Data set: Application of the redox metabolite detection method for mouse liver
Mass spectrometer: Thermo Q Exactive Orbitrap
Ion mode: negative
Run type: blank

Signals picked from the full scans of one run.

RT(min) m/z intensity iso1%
2.67 272.883 1.2e4 -
2.70 327.191 1.9e4 -
2.70 197.155 1.7e4 -
2.70 431.031 1.3e4 -
2.70 403.265 1.2e4 -
2.70 167.071 1.2e4 -
2.70 250.153 1.1e4 -
2.72 165.997 2.1e4 -
2.72 86.025 1.6e4 -
2.72 236.979 1.6e4 -
2.72 441.253 1.4e4 -
2.72 164.955 1.3e4 -
2.75 251.096 1.8e4 -
2.75 292.192 1.8e4 -
2.75 188.093 1.8e4 -
2.75 192.103 1.6e4 -
2.75 94.030 1.5e4 -
2.75 409.167 1.4e4 -
2.75 201.077 1.1e4 -
2.77 213.016 2.0e4 -
2.77 160.970 1.6e4 -
2.77 328.925 1.6e4 -
2.77 166.015 1.5e4 -
2.77 179.072 1.4e4 -
2.77 421.227 1.3e4 -
2.80 167.058 1.7e4 -
2.80 235.954 1.5e4 -
2.80 295.207 1.4e4 -
2.80 429.033 1.2e4 -
2.80 353.343 1.2e4 -
2.80 398.873 1.2e4 -
2.82 219.940 2.0e4 -
2.82 241.057 1.7e4 -
2.82 83.025 1.7e4 -
2.82 195.906 1.6e4 -
2.82 234.150 1.6e4 -
2.82 126.020 1.5e4 -
2.82 336.870 1.4e4 -
2.82 275.169 1.3e4 -
2.82 368.362 1.3e4 -
2.82 336.899 1.3e4 -
2.82 117.929 1.3e4 -
2.82 313.175 1.1e4 -
2.82 236.079 1.1e4 -
2.85 153.992 2.3e4 -
2.85 341.115 2.1e4 -
2.85 221.155 1.7e4 -
2.85 167.108 1.7e4 -
2.85 85.004 1.3e4 -
2.85 440.861 1.3e4 -
2.85 173.958 1.2e4 -
2.87 227.129 2.0e4 -
2.87 297.280 1.9e4 -
2.87 84.991 1.7e4 -
2.87 312.011 1.5e4 -
2.87 307.195 1.5e4 -
2.87 170.997 1.3e4 -
2.87 290.029 1.2e4 -
2.87 132.930 1.2e4 -
2.87 279.907 1.1e4 -
2.90 236.174 1.5e4 -
2.90 343.899 1.2e4 -
2.90 376.862 1.2e4 -
2.92 212.075 2.3e4 -
2.92 167.038 2.2e4 -
2.92 123.009 2.0e4 -
2.92 169.992 2.0e4 -
2.92 130.051 1.1e4 -
2.95 100.040 2.2e4 -
2.95 94.978 2.1e4 -
2.95 140.035 1.9e4 -
2.95 206.163 1.7e4 -
2.95 416.842 1.7e4 -
2.95 247.170 1.6e4 -
2.95 109.029 1.5e4 -
2.95 96.970 1.5e4 -
2.95 72.970 1.3e4 -
2.95 107.036 1.2e4 -
2.97 145.087 2.3e4 -
2.97 173.118 2.2e4 -
2.97 80.012 2.0e4 -
2.97 359.892 1.9e4 -
2.97 130.096 1.7e4 -
2.97 113.097 1.5e4 -
2.97 77.970 1.4e4 -
2.97 89.043 1.4e4 -
3.00 170.082 2.1e4 -
3.00 163.077 2.1e4 -
3.00 699.482 1.2e4 -
3.00 259.932 1.2e4 -
3.00 440.861 1.2e4 -
3.00 224.028 1.2e4 -
3.00 420.856 1.2e4 -
3.00 83.050 1.2e4 -
3.00 241.057 1.2e4 -
3.02 466.989 1.4e4 -
3.02 125.097 2.3e4 -
3.02 71.014 2.3e4 -
3.02 187.061 2.2e4 -
3.02 251.165 1.9e4 -
